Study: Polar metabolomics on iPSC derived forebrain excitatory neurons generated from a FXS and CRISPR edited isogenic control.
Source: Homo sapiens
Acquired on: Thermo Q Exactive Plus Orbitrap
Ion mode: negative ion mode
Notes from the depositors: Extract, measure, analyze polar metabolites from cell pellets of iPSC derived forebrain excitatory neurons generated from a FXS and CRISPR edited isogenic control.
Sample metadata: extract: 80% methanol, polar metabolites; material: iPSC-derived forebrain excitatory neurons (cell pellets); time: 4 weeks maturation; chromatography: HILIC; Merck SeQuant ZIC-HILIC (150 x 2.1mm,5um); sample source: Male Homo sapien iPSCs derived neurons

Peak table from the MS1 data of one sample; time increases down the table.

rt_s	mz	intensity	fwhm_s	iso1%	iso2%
299	131.060	6.0e4	65	-	-
299	208.062	5.3e4	19	-	-
299	243.062	5.2e4	14	-	-
299	132.867	4.6e4	10	-	-
299	222.030	4.2e4	9	-	-
299	265.148	4.1e4	33	-	-
299	94.037	4.1e4	40	-	-
299	123.038	3.8e4	22	-	-
300	172.051	1.2e5	135	-	-
300	96.968	6.8e4	82	-	-
300	165.068	6.7e4	13	-	-
300	220.084	6.6e4	5	-	-
300	72.008	6.3e4	39	-	-
300	123.066	6.2e4	49	-	-
300	113.023	5.9e4	56	-	-
300	188.082	5.8e4	20	-	-
300	207.052	4.9e4	23	-	-
300	176.065	4.7e4	10	-	-
300	107.060	4.5e4	14	-	-
300	250.053	4.1e4	9	-	-
300	267.066	4.1e4	16	-	-
300	93.027	3.9e4	10	-	-
300	107.049	3.8e4	13	-	-
300	174.030	3.7e4	14	-	-
300	222.062	3.6e4	9	-	-
300	375.160	8.0e4	19	22	-
302	117.020	1.9e5	10	-	-
302	338.037	1.6e5	19	18	-
302	205.073	1.3e5	67	-	-
302	238.128	1.1e5	27	-	-
302	100.003	7.2e4	46	-	-
302	124.014	6.7e4	6	-	-
302	211.097	6.4e4	64	-	-
302	164.057	6.3e4	36	-	-
302	126.055	5.8e4	9	-	-
302	176.093	5.4e4	29	-	-
302	186.067	5.4e4	14	-	-
302	149.071	4.9e4	20	-	-
302	168.077	4.7e4	23	-	-
302	151.070	4.6e4	7	-	-
302	96.044	4.5e4	14	-	-
302	163.070	4.4e4	6	-	-
302	160.087	4.4e4	13	-	-
302	192.088	4.3e4	30	-	-
302	211.062	4.1e4	9	-	-
302	214.092	4.1e4	7	-	-
302	175.098	3.9e4	9	-	-
302	311.114	3.4e4	13	-	-
302	223.109	3.4e4	4	-	-
302	369.131	3.3e4	14	-	-
302	255.088	3.2e4	26	-	-
303	206.049	2.0e5	16	-	-
303	229.072	6.5e4	40	-	-
303	238.073	5.5e4	59	-	-
303	280.096	4.4e4	52	-	-
303	192.041	4.2e4	6	-	-
303	163.050	3.7e4	7	-	-
303	121.003	3.6e4	16	-	-
303	273.076	3.2e4	6	-	-
305	115.058	3.1e4	6	-	-
306	187.098	5.0e4	36	-	-
306	310.029	4.9e4	24	-	-
307	194.905	6.7e4	43	-	-
307	162.055	6.0e4	35	-	-
307	158.081	3.6e4	7	-	-
309	328.045	1.8e5	18	-	-
309	117.020	1.4e5	7	-	-
309	252.089	4.1e4	16	-	-
309	171.030	3.3e4	12	-	-
310	172.957	1.7e5	30	-	-
310	151.070	4.2e4	20	-	-
310	214.092	3.4e4	6	-	-
310	188.046	3.3e4	6	-	-
310	162.041	3.2e4	7	-	-
310	239.093	3.2e4	4	-	-
310	185.057	3.2e4	7	-	-
312	135.038	5.4e4	22	-	-
312	100.998	5.4e4	17	-	-
312	112.003	3.4e4	9	-	-
313	116.034	9.3e4	20	-	-
313	154.946	8.1e4	22	-	-
313	126.030	5.5e4	16	-	-
313	123.901	4.3e4	14	-	-
313	137.939	3.9e4	10	-	-
313	167.045	3.6e4	6	-	-
313	188.939	3.4e4	9	-	-
313	125.071	3.4e4	22	-	-
315	117.020	1.7e5	6	-	-
315	228.932	8.0e4	17	-	-
315	192.077	5.7e4	26	-	-
315	141.030	5.5e4	38	-	-
315	126.055	5.0e4	43	-	-
315	182.056	4.9e4	13	-	-
315	127.014	4.4e4	7	-	-
315	76.987	4.0e4	6	-	-
315	163.070	4.0e4	12	-	-
315	153.066	3.9e4	19	-	-
315	194.056	3.8e4	6	-	-
315	84.044	3.6e4	10	-	-
315	175.025	3.3e4	6	-	-
315	110.071	3.1e4	6	-	-
316	162.959	1.4e5	19	-	-
316	174.041	5.9e4	48	-	-
316	163.112	5.7e4	159	-	-
316	122.966	5.5e4	23	-	-
316	312.011	4.6e4	15	-	-
316	109.051	4.3e4	10	-	-
316	199.037	4.0e4	16	-	-
316	80.010	3.9e4	10	-	-
316	124.059	3.6e4	20	-	-
316	103.029	3.2e4	6	-	-
316	237.064	3.1e4	10	-	-
318	96.976	4.5e4	38	-	-
318	185.154	4.5e4	22	-	-
318	176.065	4.1e4	13	-	-
318	115.058	3.3e4	12	-	-
319	215.082	2.0e5	15	-	-
319	74.992	4.1e4	16	-	-
319	121.003	4.0e4	10	-	-
319	206.068	3.9e4	19	-	-
319	139.061	3.7e4	22	-	-
319	83.032	3.3e4	16	-	-
319	240.143	3.1e4	4	-	-
319	96.044	3.1e4	6	-	-
320	215.064	4.4e4	6	-	-
320	109.003	3.9e4	26	-	-
320	158.081	3.8e4	9	-	-
322	103.039	7.2e4	22	-	-
322	71.012	4.2e4	35	-	-
322	78.958	4.1e4	17	-	-
325	251.032	5.7e4	11	-	-
326	117.020	1.5e5	12	-	-
326	149.071	4.6e4	13	-	-
326	216.052	3.8e4	10	-	-
326	199.098	3.6e4	12	-	-
326	235.953	3.1e4	7	-	-
327	273.076	4.5e4	13	-	-
328	225.926	4.8e4	6	-	-
328	215.068	4.1e4	13	-	-
328	176.065	4.0e4	10	-	-
328	243.899	7.7e4	7	-	-
329	244.897	4.2e4	7	-	-
329	281.050	1.8e5	10	9	-
331	168.041	4.5e4	10	-	-
331	208.062	4.1e4	28	-	-
331	344.034	3.6e4	4	-	-
331	344.051	3.2e4	9	-	-
331	167.107	3.1e4	6	-	-
331	582.150	4.2e4	7	-	-
332	299.066	5.1e4	14	-	-
332	139.061	3.6e4	7	-	-
333	259.068	9.1e4	9	-	-
333	456.154	8.2e4	33	-	-
333	218.054	6.4e4	16	-	-
333	222.063	3.3e4	16	-	-
335	197.069	1.9e5	17	-	-
335	757.253	5.2e4	7	-	-
335	163.039	4.4e4	16	-	-
335	141.029	4.2e4	9	-	-
335	293.127	3.2e4	3	-	-
336	79.955	1.3e5	7	-	-
336	237.061	4.3e4	3	-	-
336	215.104	3.7e4	7	-	-
336	245.116	3.6e4	7	-	-
336	237.054	3.5e4	9	-	-
338	393.153	7.3e4	16	-	-
339	295.998	5.8e4	26	-	-
341	106.980	1.3e5	9	-	-
341	199.081	8.6e4	6	-	-
341	237.114	8.2e4	6	-	-
341	151.070	6.6e4	11	-	-
341	268.095	6.1e4	9	-	-
341	96.044	6.0e4	24	-	-
341	276.100	5.5e4	7	-	-
341	256.084	5.5e4	10	-	-
341	236.079	5.3e4	16	-	-
341	72.008	4.8e4	6	-	-
341	195.067	4.8e4	6	-	-
341	277.071	4.7e4	15	-	-
341	221.104	4.6e4	10	-	-
341	165.074	4.1e4	10	-	-
341	283.096	4.1e4	7	-	-
341	232.120	4.0e4	13	-	-
341	226.093	3.8e4	4	-	-
341	156.066	3.5e4	10	-	-
341	291.112	3.4e4	9	-	-
342	236.976	1.5e5	12	-	-
342	237.129	1.1e5	7	-	-
342	436.179	1.0e5	17	-	-
342	240.099	8.0e4	17	-	-
342	454.188	4.8e4	10	-	-
342	227.068	4.8e4	9	-	-
342	449.183	4.7e4	33	-	-
342	513.147	3.8e4	23	-	-
342	259.094	3.2e4	9	-	-
343	237.107	2.3e5	16	-	-
343	130.080	1.4e5	13	-	-
343	130.091	1.1e5	6	-	-
343	237.051	8.1e4	9	-	-
343	237.060	8.0e4	8	-	-
343	260.077	5.6e4	10	-	-
343	174.030	5.2e4	7	-	-
343	254.105	4.9e4	6	-	-
343	112.050	4.8e4	23	-	-
343	241.092	3.7e4	13	-	-
344	235.076	1.9e5	16	-	-
344	237.068	8.4e4	17	-	-
344	251.071	4.6e4	17	-	-
345	107.037	1.3e5	7	-	-
345	226.073	1.2e5	7	-	-
345	224.094	1.2e5	6	-	-
345	115.014	1.1e5	4	-	-
345	222.078	7.9e4	7	-	-
345	246.100	7.4e4	4	-	-
345	215.056	6.5e4	7	-	-
345	208.062	6.4e4	6	-	-
345	132.093	6.1e4	14	-	-
345	263.105	5.5e4	6	-	-
345	214.109	5.3e4	29	-	-
345	135.038	5.1e4	7	-	-
345	163.039	4.8e4	7	-	-
345	149.071	4.8e4	6	-	-
345	149.082	4.7e4	9	-	-
345	281.115	3.9e4	6	-	-
345	155.009	3.6e4	10	-	-
346	131.083	1.3e5	17	-	-
346	93.970	4.6e4	6	-	-
346	71.012	4.0e4	9	-	-
346	293.049	3.9e4	21	-	-
346	440.172	3.3e4	9	-	-
347	267.073	5.1e4	16	-	-
348	269.212	4.9e4	34	-	-
348	237.055	1.6e5	4	-	-
348	237.132	6.8e4	10	-	-
349	236.972	1.3e5	13	-	-
349	84.019	8.3e4	26	-	-
349	237.118	5.2e4	6	-	-
351	164.046	2.2e5	81	-	-
351	117.020	2.2e5	17	-	-
351	196.068	7.3e4	7	-	-
351	115.050	5.9e4	58	-	-
351	139.061	4.5e4	7	-	-
351	142.086	4.0e4	23	-	-
351	123.901	3.9e4	7	-	-
352	130.081	2.0e5	9	-	-
352	128.071	1.1e5	43	-	-
352	237.211	1.1e5	16	-	-
352	140.045	1.0e5	98	-	-
352	140.071	8.9e4	46	-	-
352	153.030	8.4e4	27	-	-
352	757.254	7.3e4	13	-	-
352	207.088	6.5e4	20	-	-
352	335.068	5.0e4	19	-	-
352	226.084	3.5e4	4	-	-
352	221.104	3.2e4	9	-	-
353	79.955	2.1e5	9	-	-
353	140.985	1.5e5	17	-	-
354	243.088	3.2e4	25	-	-
354	337.017	3.2e4	10	-	-
355	79.956	8.3e4	41	-	-
355	154.086	6.4e4	101	-	-
355	131.043	5.7e4	16	-	-
355	214.109	5.6e4	23	-	-
355	189.089	5.1e4	9	-	-
355	112.050	4.7e4	24	-	-
355	123.066	4.5e4	17	-	-
355	519.154	4.0e4	11	-	-
356	72.008	5.6e4	9	-	-
356	92.013	4.0e4	7	-	-
356	419.043	3.4e4	7	-	-
356	170.081	3.2e4	7	-	-
357	516.224	4.6e4	9	-	-
357	429.119	4.3e4	11	-	-
358	654.197	4.5e4	10	-	-
358	180.041	4.3e4	10	-	-
358	106.043	4.3e4	6	-	-
358	144.066	3.7e4	14	-	-
358	489.034	5.3e4	9	19	11
359	448.180	1.8e5	33	-	-
359	118.050	1.6e5	16	-	-
359	299.066	7.0e4	15	-	-
359	153.066	3.7e4	19	-	-
359	463.164	1.9e5	9	23	-
359	485.146	4.3e4	13	-	-
361	134.071	2.3e5	14	-	-
361	117.020	1.9e5	7	-	-
361	243.100	1.4e5	10	-	-
361	126.019	1.2e5	17	-	-
361	144.029	1.1e5	14	-	-
361	151.061	1.1e5	74	-	-
361	187.073	9.9e4	20	-	-
361	197.082	9.5e4	24	-	-
361	118.003	9.4e4	17	-	-
361	201.089	8.9e4	82	-	-
361	189.041	8.6e4	32	-	-
361	190.061	8.6e4	16	-	-
361	158.054	7.7e4	77	-	-
361	122.054	7.6e4	10	-	-
361	220.084	6.7e4	6	-	-
361	95.060	6.1e4	45	-	-
361	170.071	5.9e4	10	-	-
361	192.077	5.7e4	17	-	-
361	176.065	5.4e4	6	-	-
361	194.056	5.3e4	10	-	-
361	124.039	5.2e4	42	-	-
361	199.081	5.2e4	13	-	-
361	268.095	5.2e4	4	-	-
361	195.067	5.2e4	14	-	-
361	137.054	4.9e4	32	-	-
361	226.084	4.8e4	7	-	-
361	136.014	4.7e4	42	-	-
361	234.100	4.7e4	10	-	-
361	149.071	4.6e4	9	-	-
361	254.105	4.5e4	16	-	-
361	156.066	4.5e4	9	-	-
361	242.068	4.0e4	6	-	-
361	127.014	3.8e4	7	-	-
361	96.044	3.7e4	12	-	-
361	263.105	3.7e4	7	-	-
361	224.057	3.6e4	6	-	-
361	241.120	3.4e4	12	-	-
361	256.095	3.4e4	4	-	-
362	116.049	1.1e5	14	-	-
362	94.037	4.0e4	11	-	-
363	144.045	1.1e5	30	-	-
363	429.155	8.4e4	10	19	-
363	267.066	8.4e4	33	-	-
363	406.127	4.5e4	10	-	-
363	288.060	3.4e4	9	-	-
363	365.038	3.2e4	17	-	-
365	417.102	1.0e5	18	-	-
365	265.057	9.4e4	12	6	-
365	158.060	7.2e4	26	-	-
365	207.545	6.4e4	19	-	-
365	84.044	5.9e4	23	-	-
365	129.018	5.6e4	69	-	-
365	414.171	4.4e4	13	27	-
365	167.107	3.7e4	7	-	-
365	132.867	3.5e4	9	-	-
366	124.990	1.3e5	17	-	-
366	104.034	5.4e4	13	-	-
366	119.975	4.2e4	7	-	-
366	226.068	3.9e4	12	-	-
366	133.991	3.3e4	10	-	-
368	116.034	2.3e5	17	-	-
368	231.023	1.2e5	12	-	-
368	72.008	3.8e4	22	-	-
368	331.029	3.8e4	13	-	-
368	189.089	3.6e4	7	-	-
369	438.080	6.6e4	17	-	-
369	215.023	5.4e4	13	-	-
369	119.034	5.3e4	19	-	-
369	123.901	3.6e4	9	-	-
369	185.154	3.6e4	20	-	-
369	94.037	3.5e4	6	-	-
371	93.045	9.3e4	26	-	-
371	170.072	5.9e4	28	-	-
371	131.060	4.4e4	29	-	-
371	208.062	4.4e4	9	-	-
371	115.058	4.2e4	17	-	-
371	308.127	3.9e4	4	-	-
371	265.084	3.8e4	4	-	-
371	188.046	3.8e4	17	-	-
371	201.041	3.6e4	7	-	-
371	124.970	3.6e4	17	-	-
371	284.127	3.4e4	4	-	-
371	285.111	3.2e4	15	-	-
372	144.019	7.3e4	28	-	-
372	174.055	4.7e4	23	-	-
372	168.041	4.5e4	16	-	-
372	205.092	4.4e4	19	-	-
372	294.111	4.2e4	24	-	-
372	192.066	3.9e4	17	-	-
372	257.079	3.5e4	9	-	-
372	123.038	3.4e4	7	-	-
375	139.014	3.9e4	16	-	-
375	144.066	3.6e4	7	-	-
375	140.977	3.6e4	17	-	-
377	155.045	1.3e5	20	-	-
377	182.056	6.0e4	26	-	-
377	130.050	4.1e4	90	-	-
377	90.932	4.0e4	9	-	-
377	80.010	3.5e4	10	-	-
378	102.018	6.7e4	20	-	-
378	157.086	4.9e4	117	-	-
378	178.073	4.7e4	30	-	-
379	168.049	5.8e4	88	-	-
379	171.102	5.7e4	111	-	-
381	151.039	3.8e4	12	-	-
381	196.935	3.5e4	6	-	-
381	174.954	3.3e4	15	-	-
382	116.927	1.7e5	87	-	-
382	228.932	1.1e5	33	-	-
382	156.942	8.3e4	38	-	-
382	199.037	5.6e4	7	-	-
382	180.957	5.5e4	25	-	-
382	222.915	4.9e4	17	-	-
382	109.003	4.6e4	9	-	-
382	268.925	3.6e4	32	-	-
382	167.107	3.6e4	13	-	-
